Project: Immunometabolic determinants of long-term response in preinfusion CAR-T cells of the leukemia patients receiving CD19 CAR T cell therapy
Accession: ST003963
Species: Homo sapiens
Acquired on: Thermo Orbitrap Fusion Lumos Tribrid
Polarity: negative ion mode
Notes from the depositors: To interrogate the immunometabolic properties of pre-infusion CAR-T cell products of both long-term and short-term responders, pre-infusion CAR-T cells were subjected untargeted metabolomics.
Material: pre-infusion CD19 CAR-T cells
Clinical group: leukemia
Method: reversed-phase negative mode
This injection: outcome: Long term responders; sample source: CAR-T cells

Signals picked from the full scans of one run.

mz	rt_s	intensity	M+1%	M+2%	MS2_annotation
435.045	74	4.5e5	17	65
202.096	74	4.4e5	-	-
683.227	74	4.3e5	30	-
404.105	74	4.1e5	17	-
341.110	74	1.2e7	13	3
387.115	74	7.7e6	15	4
465.975	74	4.9e5	25	56
455.103	74	4.1e5	18	-
429.059	74	3.6e5	12	-
116.929	75	5.9e6	0	3
117.929	75	7.1e5	-	-
112.986	75	4.0e5	-	-
202.099	75	3.5e5	-	-
134.047	76	1.9e6	-	-	Adenine, C5H5N5 [M-H]-
207.837	76	1.5e6	2	-
215.869	76	5.3e5	-	-
217.866	76	3.7e5	-	-
125.873	76	3.7e5	-	-
606.075	77	5.9e6	19	5
628.057	77	6.6e5	20	-
202.064	78	6.7e5	-	-
112.986	79	4.9e5	-	-
558.065	81	1.1e6	17	4	C15H22N5O14P2-
133.015	81	2.4e6	5	1	C4H5O5-
112.986	85	4.4e5	-	-
225.898	85	3.9e5	-	-
323.029	88	2.2e7	10	2
422.954	88	6.7e5	20	9
345.011	88	4.2e5	10	-
647.066	88	3.7e5	22	-
202.090	89	6.1e5	-	-
202.093	89	5.3e5	-	-
380.988	89	4.9e5	10	32
391.017	89	4.4e5	9	-
134.895	89	5.4e5	-	-
348.168	90	3.8e5	13	-
205.839	93	5.7e5	-	-
207.836	93	5.5e5	-	-
215.868	93	4.2e5	-	-
197.809	94	1.1e6	2	44
195.811	94	9.2e5	-	-
273.827	95	7.4e5	-	-
275.824	95	6.9e5	-	-
112.986	96	2.6e7	2	-
202.089	96	6.8e5	-	-
346.056	97	6.9e7	11	2	C10H13N5O7P-
693.120	97	8.4e6	24	6	C20H27N10O14P2-
445.981	97	3.5e6	22	8
715.102	97	1.8e6	24	6	C20H26N10NaO14P2-
414.044	97	1.7e6	10	2	C11H14N5NaO9P-
202.064	97	1.3e6	-	-
444.973	97	1.1e6	-	-
202.093	97	8.1e5	-	-
404.015	97	6.4e5	14	30
444.033	97	6.1e5	8	-
202.061	97	5.7e5	-	-
746.032	97	4.4e5	49	18
202.096	97	4.3e5	-	-
202.099	97	4.2e5	-	-
1040.184	97	3.9e5	44	-
202.475	97	3.6e5	51	-
199.039	97	3.6e5	-	-
112.986	98	1.4e7	-	-
709.115	99	7.5e5	25	6
362.051	99	9.3e6	11	2
384.033	99	4.2e5	10	-
461.977	99	3.9e5	21	-
117.929	100	5.4e5	-	-
116.929	101	4.6e6	-	-
213.889	102	3.8e5	-	-
347.040	104	1.2e6	11	2
197.809	107	7.5e5	-	-
195.812	107	5.9e5	-	-
362.051	111	2.7e6	-	-
306.077	111	1.2e6	10	4
215.869	113	4.8e5	-	-
202.090	113	3.9e5	-	-
235.926	116	1.2e6	4	-
205.839	116	6.0e5	-	-
207.836	116	5.9e5	-	-
207.931	116	4.7e5	-	-
225.898	116	3.9e5	-	-
145.931	116	3.7e5	-	-
444.009	120	2.0e6	18	6
114.028	120	8.6e5	6	-
413.080	120	8.3e5	15	5
465.991	120	4.7e5	29	9
195.046	120	3.2e7	7	2
293.963	120	2.4e6	-	-
113.022	120	7.8e5	-	-
188.981	120	6.8e5	-	-
135.032	121	1.0e6	5	-	C5H3N4O-
194.040	121	9.5e5	-	-
191.021	122	2.9e6	7	2	Citric acid, C6H8O7 [M-H]-
202.090	122	6.8e5	-	-
202.064	122	6.2e5	-	-
202.093	123	3.8e5	-	-
202.090	128	4.1e5	-	-
117.929	128	4.4e5	-	-
197.809	131	6.0e5	-	-
